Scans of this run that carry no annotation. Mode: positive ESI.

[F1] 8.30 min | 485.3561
mz = [124.126,125.099,127.022,133.102,135.121,137.100,149.135,155.015,156.994,167.101,176.145,177.055,178.993,189.168,197.081,256.263,263.056,283.101,283.261,301.072,321.279,322.291,323.280,349.205,356.234,367.194,381.158,449.301,483.373,485.357]
intensity = [3,3,3,3,5,4,4,4,4,4,4,3,3,3,5,3,3,4,5,4,18,6,5,8,3,3,3,3,15,100]

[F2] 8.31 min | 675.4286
mz = [184.074,267.123,323.184,349.155,349.210,350.217,373.211]
intensity = [4,5,5,5,100,20,29]

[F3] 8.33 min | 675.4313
mz = [83.047,109.105,123.088,131.084,131.117,149.060,163.112,173.098,191.131,210.095,219.172,267.093,267.123,268.037,268.123,313.160,323.185,324.187,337.143,349.212,350.214,355.214,363.291,366.167,373.211,373.344,389.247,415.179,416.184,431.251,433.189,471.234,489.247,490.243,527.295,673.497]
intensity = [6,6,6,5,5,7,5,6,12,6,14,11,59,6,16,5,68,9,6,100,29,6,6,7,36,6,5,12,9,6,20,17,9,9,25,6]

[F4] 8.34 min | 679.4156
mz = [89.066,325.210,326.212,349.211,350.216,373.211,379.274,401.233,677.397,677.458,679.416]
intensity = [2,35,6,5,2,4,3,2,5,2,100]

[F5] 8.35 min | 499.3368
mz = [133.093,137.057,153.095,155.012,161.026,163.160,164.079,176.966,179.064,184.073,196.098,197.076,199.073,225.076,253.139,255.116,257.055,261.264,267.154,274.091,443.344,497.263,497.354,499.339]
intensity = [7,6,4,4,4,5,8,4,7,13,5,4,5,4,4,4,4,4,4,5,5,5,5,100]

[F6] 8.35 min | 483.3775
mz = [99.086,113.000,132.104,133.106,156.963,165.091,166.098,175.155,184.173,193.083,217.121,223.022,237.115,252.122,319.193,321.267,339.286,363.271,389.270,453.375,454.373,481.347,483.378]
intensity = [7,5,5,5,7,6,11,6,7,5,5,6,6,5,6,9,5,5,5,19,9,11,100]

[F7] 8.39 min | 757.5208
mz = [133.086,146.985,184.074,185.075,479.251,757.522]
intensity = [6,4,100,6,9,25]

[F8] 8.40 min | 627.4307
mz = [83.091,86.105,104.109,115.079,121.097,125.063,133.086,146.978,149.137,151.039,164.048,169.055,177.113,180.081,181.085,187.033,188.123,217.128,219.103,249.181,265.246,267.125,290.102,293.162,325.213,326.218,349.213,350.213,351.214,361.199,432.260,455.259,540.277,625.425,627.422]
intensity = [7,5,5,5,5,5,5,9,6,5,6,5,5,5,9,5,7,6,5,7,9,6,5,7,100,15,62,16,6,7,5,5,5,12,6]

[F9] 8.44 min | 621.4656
mz = [133.063,145.101,177.109,211.109,305.138,307.147,307.222,337.233,338.237,339.227,341.323,343.192,344.192,413.966,477.986,539.996,540.023,621.465]
intensity = [3,3,3,3,4,3,8,62,15,3,4,8,3,3,4,4,4,100]

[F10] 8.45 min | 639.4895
mz = [107.090,125.101,126.028,135.007,163.081,181.082,214.148,265.111,284.259,292.130,325.154,325.210,326.207,329.239,337.267,340.204,439.282]
intensity = [6,4,4,5,4,5,5,4,4,5,4,100,13,5,11,4,5]

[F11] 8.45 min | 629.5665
mz = [89.064,107.090,111.118,123.120,125.134,133.098,135.121,143.110,149.129,151.151,157.047,157.127,163.154,167.146,171.146,177.161,181.155,191.180,199.168,205.199,209.194,223.201,241.226,247.242,248.247,265.253,266.259,297.278,298.276,325.209,326.220,337.275,349.217,350.216,424.194,555.213]
intensity = [10,16,6,11,14,7,15,14,8,6,6,6,11,6,8,13,21,13,7,8,8,8,7,72,21,93,21,100,8,24,6,7,36,6,6,6]

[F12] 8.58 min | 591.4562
mz = [111.080,135.003,140.073,142.942,147.107,153.131,165.163,167.115,184.077,200.939,211.094,227.177,250.943,253.265,271.115,281.133,284.294,293.208,321.238,475.255,531.330,543.218,591.456]
intensity = [7,5,6,8,6,5,7,5,5,6,7,6,5,5,5,6,5,25,21,6,5,5,100]

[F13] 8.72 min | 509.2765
mz = [93.076,106.066,125.022,128.066,144.977,150.097,165.088,184.880,205.115,209.063,223.098,228.231,240.918,256.269,263.205,277.159,281.138,293.170,335.396,363.244,375.112,387.213,394.291,433.370,453.214,465.241,509.275]
intensity = [5,5,4,5,4,4,4,4,4,5,4,5,4,5,4,4,6,7,5,4,5,5,4,5,21,4,100]

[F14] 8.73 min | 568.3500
mz = [90.980,97.050,107.090,123.048,123.082,129.089,133.067,146.093,150.100,156.020,157.104,162.046,191.104,207.139,223.158,227.030,227.118,233.113,237.112,251.135,266.148,277.193,279.121,282.276,310.308,317.250,345.265,350.317,453.223,465.231,474.307,477.246,509.276,510.274,531.268,565.313]
intensity = [6,5,6,9,4,5,4,5,5,5,5,4,5,5,4,4,5,4,10,6,5,4,5,4,5,5,5,5,9,7,4,5,100,35,5,6]

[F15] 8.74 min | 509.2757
mz = [95.096,97.061,141.093,142.939,150.095,211.058,223.053,256.265,274.227,284.264,451.233,453.205,479.276,507.302,509.277]
intensity = [4,3,4,4,5,7,3,5,3,5,3,17,5,7,100]

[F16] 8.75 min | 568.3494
mz = [115.079,133.086,145.087,183.138,191.069,227.144,233.156,237.109,267.115,275.198,283.262,295.110,307.150,336.200,400.306,453.205,509.228,509.278,510.278,531.260]
intensity = [4,5,6,5,6,4,4,7,4,4,5,5,5,4,5,4,5,100,33,15]

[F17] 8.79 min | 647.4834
mz = [333.245,337.234,338.238,647.487]
intensity = [14,100,22,19]

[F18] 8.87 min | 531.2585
mz = [109.070,169.162,175.039,183.066,195.007,209.073,237.115,249.144,307.260,319.109,327.224,375.179,376.179,393.245,529.355,529.401,531.255]
intensity = [5,5,6,6,5,7,5,5,6,6,14,13,5,4,5,6,100]

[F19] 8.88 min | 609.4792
mz = [101.069,123.041,133.090,145.090,184.074,195.101,199.107,220.217,283.261,325.156,327.224,328.225,367.319,381.167,392.249,509.272,539.174]
intensity = [4,4,4,8,35,4,5,4,7,4,100,20,4,4,4,5,4]

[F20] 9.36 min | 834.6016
mz = [77.045,86.101,101.101,129.093,146.985,184.075,185.081,203.173,205.142,258.104,271.166,324.204,650.537,651.518,774.574,793.861,832.578]
intensity = [5,4,7,5,14,100,15,4,6,4,6,4,5,4,5,5,9]

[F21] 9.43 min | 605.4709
mz = [104.109,111.088,135.005,176.065,176.120,184.074,195.061,197.083,199.018,210.128,211.112,261.196,277.133,288.079,294.228,307.222,308.230,309.229,321.242,322.230,345.243,393.865,421.218,449.252,545.429,603.464,605.467]
intensity = [5,6,4,4,4,5,4,5,4,5,4,5,5,4,4,55,7,5,19,7,5,4,5,4,4,4,100]

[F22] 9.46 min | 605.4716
mz = [111.042,135.008,135.120,136.124,140.072,176.065,184.896,190.126,197.054,235.131,307.169,307.225,308.221,315.680,321.238,322.241,323.240,393.839,543.427,605.474]
intensity = [2,5,2,2,3,2,2,2,3,2,2,43,3,2,17,4,2,2,2,100]

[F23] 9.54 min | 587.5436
mz = [107.071,121.107,125.061,135.009,163.077,195.004,199.140,213.164,299.142,301.155,302.155,361.285,409.168,587.552]
intensity = [5,5,5,11,5,5,4,5,23,100,13,6,4,52]

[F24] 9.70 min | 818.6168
mz = [89.063,101.104,117.094,133.089,135.012,147.103,175.135,177.116,184.072,185.082,191.130,202.118,213.108,221.149,238.045,243.123,248.184,259.153,294.907,309.111,360.326,411.220,431.355,475.270,481.281,482.285,483.290,620.639]
intensity = [4,8,7,9,5,6,4,7,16,5,13,5,7,5,5,4,4,4,4,5,8,5,4,5,100,31,5,4]

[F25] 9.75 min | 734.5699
mz = [133.087,135.005,137.064,159.136,177.112,179.068,184.076,185.081,186.082,191.142,193.142,195.098,205.146,213.109,250.169,277.173,294.316,296.293,323.085,324.891,326.996,355.286,356.056,380.962,392.879,393.295,403.227,433.378,462.120,480.340,491.304,554.515,578.741,621.413,633.459,734.572]
intensity = [5,5,5,11,5,5,100,5,8,5,5,5,4,8,4,5,4,4,4,5,5,4,5,5,4,6,5,5,4,4,5,5,4,7,5,11]

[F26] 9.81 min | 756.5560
mz = [135.007,148.007,184.073,756.557]
intensity = [6,4,100,50]

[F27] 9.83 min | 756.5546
mz = [146.982,148.007,184.076,185.075,480.277,502.251,756.560]
intensity = [6,5,100,6,5,5,51]

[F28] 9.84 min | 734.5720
mz = [95.080,111.085,123.046,133.093,135.003,136.128,147.104,159.140,174.011,181.083,184.074,185.075,203.034,213.105,226.947,252.260,264.264,265.260,270.982,282.232,282.279,283.283,300.300,318.301,319.291,377.217,518.500,537.516,554.515,554.907,555.518,556.537,558.798,572.520,573.536,734.566]
intensity = [7,6,5,12,11,6,6,6,5,5,100,10,6,5,10,5,16,11,6,6,38,7,12,6,6,8,11,7,62,7,19,7,6,23,8,7]

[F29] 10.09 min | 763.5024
mz = [145.121,147.106,148.005,157.127,183.096,184.075,185.083,205.142,212.059,226.950,249.168,313.064,315.003,331.249,387.235,433.177,435.260,451.216,457.113,458.258,464.271,482.271,503.269,505.336,520.294,534.804,601.510,603.830,716.484,717.494,718.460,718.507,719.519,761.520]
intensity = [5,8,12,5,5,100,6,7,5,18,5,4,4,5,5,5,6,5,5,4,5,4,6,9,6,5,4,5,4,13,4,14,5,6]

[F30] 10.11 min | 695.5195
mz = [90.985,159.124,161.116,163.076,175.018,177.098,181.085,211.060,216.925,236.116,239.101,263.132,270.977,286.017,286.908,289.006,295.167,319.262,321.238,333.190,339.130,352.924,375.899,377.183,397.279,406.207,407.206,423.057,461.247,501.212,563.453,590.448,695.520]
intensity = [5,5,5,6,5,6,9,6,7,6,5,5,14,5,5,5,5,5,6,5,6,11,7,7,7,5,5,5,5,5,5,5,100]

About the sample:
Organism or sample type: Mus musculus
MS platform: maXis 4G
Run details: material: caecum; treatment: PLT bile acid gavage; extract: methanol-water (7:3)
Project: Bile acids gavage experiment
